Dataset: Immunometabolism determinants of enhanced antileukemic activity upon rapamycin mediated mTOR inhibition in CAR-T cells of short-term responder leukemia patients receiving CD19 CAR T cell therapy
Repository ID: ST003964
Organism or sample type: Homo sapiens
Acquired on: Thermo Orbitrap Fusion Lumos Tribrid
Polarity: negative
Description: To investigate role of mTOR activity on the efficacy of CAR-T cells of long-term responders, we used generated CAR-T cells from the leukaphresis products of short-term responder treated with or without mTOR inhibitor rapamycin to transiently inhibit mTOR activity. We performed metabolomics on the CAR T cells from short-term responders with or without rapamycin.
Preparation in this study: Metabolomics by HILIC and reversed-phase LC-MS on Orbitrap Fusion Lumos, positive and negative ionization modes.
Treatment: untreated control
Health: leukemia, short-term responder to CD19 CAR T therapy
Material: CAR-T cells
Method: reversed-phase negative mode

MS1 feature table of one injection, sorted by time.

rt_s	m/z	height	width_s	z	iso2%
316	369.0373	9.2e4	13	-	-
316	384.0689	8.5e4	10	-	-
316	393.0847	7.8e4	9	1	-
316	421.0535	2.7e5	10	1	-
316	447.1266	2.2e5	10	1	-
316	567.2030	2.1e5	7	1	-
316	559.1668	1.9e5	7	1	10
316	586.1282	1.8e5	8	1	32
316	421.1273	1.3e5	9	-	-
316	181.0701	1.3e5	9	-	-
316	618.1389	1.3e5	8	-	-
316	399.1324	1.1e5	8	1	-
316	714.2382	9.8e4	6	-	-
316	627.1549	8.5e4	8	1	-
316	687.2803	8.5e4	6	1	-
316	435.0783	8.3e4	9	1	-
317	476.0798	7.2e5	12	1	4
317	386.0845	4.2e5	9	1	-
317	266.0076	2.0e5	13	-	-
317	352.0086	1.2e5	10	1	12
317	595.1545	8.0e4	8	-	-
317	254.0077	9.3e4	7	-	-
317	251.9920	8.4e4	8	-	-
318	311.0053	7.5e5	17	-	-
318	247.9976	1.5e5	13	1	-
318	234.0659	1.5e5	13	-	-
318	498.0621	1.4e5	13	-	-
318	317.0181	1.2e5	14	-	-
319	200.9653	7.6e4	352	-	-
320	356.0031	1.6e5	16	-	-
321	387.0007	1.1e5	18	-	-
321	290.9479	1.1e5	17	-	-
325	135.9021	8.3e4	223	-	-
326	219.8455	1.1e5	222	-	-
328	227.8945	1.0e5	222	-	-
329	197.9025	8.7e4	222	-	-
330	205.8398	3.7e5	190	-	-
330	207.8368	3.5e5	190	-	-
330	215.8685	3.3e5	220	-	-
330	217.8656	2.0e5	220	-	-
330	257.9135	1.1e5	223	-	-
330	125.8732	1.0e5	220	-	-
331	352.8537	1.8e5	220	-	-
331	315.8640	1.1e5	222	1	-
332	225.8974	3.4e5	222	-	-
334	371.9009	8.5e4	220	-	-
335	239.9030	2.6e5	223	-	-
335	236.9290	1.3e5	224	-	-
337	420.8414	8.4e4	220	-	-
337	209.9268	7.7e4	224	-	-
341	307.8562	1.3e5	222	-	-
343	303.9137	8.3e4	222	-	-
350	285.9085	1.7e5	223	-	-
360	197.8081	2.5e5	102	-	-
360	195.8111	1.8e5	102	-	-
360	180.8998	1.3e5	222	-	-
360	199.8050	1.1e5	104	-	-
360	209.8338	1.1e5	122	-	-
361	192.9289	1.0e5	224	-	-
366	158.9787	2.2e5	57	-	-
370	229.8743	9.8e4	221	-	-
370	102.9488	1.1e5	225	-	-
382	117.9287	1.6e5	176	-	-
385	145.9309	4.7e5	18	1	3
386	158.9787	2.2e5	14	-	-
392	158.9787	2.2e5	21	-	-
407	145.9309	4.5e5	154	1	-
415	158.9787	2.1e5	15	-	-
434	158.9787	2.2e5	45	-	-
444	165.0751	6.5e5	33	-	-
444	395.1153	2.5e5	35	1	-
445	237.0962	2.4e5	32	1	-
457	258.9157	1.2e5	222	-	-
469	142.9466	1.0e5	151	-	-
479	142.9466	1.0e5	12	-	-
480	158.9787	2.1e5	27	-	-
498	154.9467	8.6e4	224	-	-
499	170.9416	3.4e5	224	-	-
499	196.9412	2.9e5	223	-	-
499	197.9403	2.5e5	224	-	-
499	158.9787	2.3e5	11	-	-
499	248.9188	2.0e5	221	-	-
499	200.9332	1.9e5	224	-	-
499	172.9373	1.9e5	225	-	-
499	199.9363	1.7e5	224	-	-
499	114.9516	1.6e5	224	-	-
499	188.9077	1.5e5	221	-	-
499	142.9466	1.1e5	62	-	-
508	124.1220	1.6e5	6	-	-
511	171.0276	8.5e4	55	-	-
511	751.2332	9.5e4	6	2	-
513	994.3134	1.9e5	6	2	-
514	247.9625	8.7e4	53	-	-
519	206.9727	1.9e5	227	-	-
519	334.9114	1.0e5	220	-	-
519	158.9787	2.3e5	32	-	-
522	432.1084	9.7e4	5	1	-
528	232.0286	7.5e5	5	1	5
529	242.9435	1.2e5	222	-	-
529	265.8509	7.6e4	221	-	-
530	230.9560	1.2e5	81	-	-
530	326.9034	7.9e4	220	-	-
530	256.9552	7.9e4	224	-	-
531	327.1281	8.2e4	5	1	-
532	180.9735	5.1e5	97	-	-
533	286.0909	8.9e4	5	-	-
535	706.1367	3.3e5	8	1	6
537	146.9612	7.8e4	225	-	-
537	248.9605	1.1e5	221	-	-
539	394.8907	7.7e4	218	-	-
541	170.8710	1.1e5	221	-	-
543	158.9786	2.2e5	3	-	-
543	152.9786	7.9e4	87	-	-
543	160.8422	3.4e5	221	-	-
543	162.8392	3.3e5	221	-	-
543	255.8222	1.8e5	27	-	-
543	164.8362	1.0e5	221	-	-
544	152.1164	1.9e5	6	-	-
544	257.8192	1.7e5	28	-	-
544	309.0278	9.3e4	3	-	-
544	318.9830	9.3e4	3	-	-
544	303.0106	7.9e4	3	-	-
545	231.0110	1.2e5	11	-	-
546	565.1366	1.0e5	7	-	-
546	293.9980	7.6e4	9	-	-
546	105.0742	2.1e5	2	-	-
546	371.1590	1.6e5	4	-	-
546	575.0922	1.4e5	7	-	-
546	207.0057	9.1e4	9	-	-
547	269.9700	2.2e5	7	-	-
547	267.0097	9.5e4	6	-	-
547	378.0470	8.3e4	6	-	-
547	151.3256	7.6e4	6	-	-
547	217.0130	7.6e4	6	-	-
548	359.0688	4.9e5	5	-	-
548	355.0572	4.7e5	5	-	-
548	172.0494	4.4e5	7	-	-
548	392.0372	3.7e5	6	-	-
548	133.0602	3.4e5	6	-	-
548	233.9933	3.2e5	6	-	-
548	327.1070	3.0e5	6	-	-
548	361.0642	2.0e5	5	-	-
548	189.0266	1.9e5	7	-	-
548	149.0649	1.9e5	5	-	-
548	291.0231	1.7e5	7	-	-
548	570.0661	1.6e5	5	1	-
548	352.0662	1.5e5	6	-	-
548	583.1004	1.4e5	7	-	-
548	381.0507	1.4e5	6	-	-
548	233.0043	1.4e5	7	-	-
548	215.0412	1.3e5	6	-	-
548	150.8153	1.2e5	5	-	-
548	187.0474	1.2e5	6	-	-
548	271.0296	1.2e5	8	-	-
548	236.0486	1.0e5	7	-	-
548	508.1385	9.5e4	4	-	-
548	202.9973	8.7e4	6	-	-
548	555.1056	8.0e4	6	-	-
548	552.1027	7.4e5	6	1	6
548	379.0502	7.2e5	7	-	-
548	363.0786	5.7e5	7	1	-
548	324.1276	4.3e5	6	-	-
548	354.0653	3.7e5	5	1	-
548	346.1096	3.3e5	6	-	-
548	561.1179	2.2e5	6	-	-
548	537.1379	2.1e5	7	-	-
548	529.1173	2.1e5	4	-	-
548	152.0740	1.7e5	6	-	-
548	726.1622	1.6e5	6	1	-
548	493.1739	1.5e5	4	-	-
548	291.9989	1.3e5	7	-	-
548	340.0925	1.2e5	5	-	-
548	364.0721	1.2e5	5	-	-
548	562.0579	1.2e5	6	-	-
548	394.0343	1.2e5	4	-	-
548	748.1443	1.0e5	7	1	-
548	327.1351	9.9e4	5	-	-
548	235.0034	9.6e4	6	-	-
548	551.0990	9.5e4	6	-	-
548	175.0569	8.6e4	7	-	-
548	149.0943	8.2e4	4	-	-
548	153.0863	8.2e4	4	-	-
548	249.0477	7.9e4	6	-	-
549	250.9956	7.4e5	9	1	16
549	209.0294	5.4e5	7	-	-
549	277.9326	4.6e5	7	-	-
549	315.9065	3.0e5	7	-	-
549	240.9668	2.7e5	9	-	-
549	211.0264	2.0e5	7	-	-
549	414.0193	1.5e5	7	1	37
549	248.9746	1.2e5	9	-	-
549	559.1207	1.2e5	7	1	-
549	385.0650	1.2e5	6	-	-
549	296.9609	1.0e5	7	-	-
549	546.0876	1.0e5	6	-	-
549	368.0914	1.0e5	7	-	-
549	258.0073	9.6e4	9	-	-
549	742.1295	8.9e4	6	-	-
549	279.9296	8.6e4	7	-	-
549	166.0510	8.6e4	49	-	-
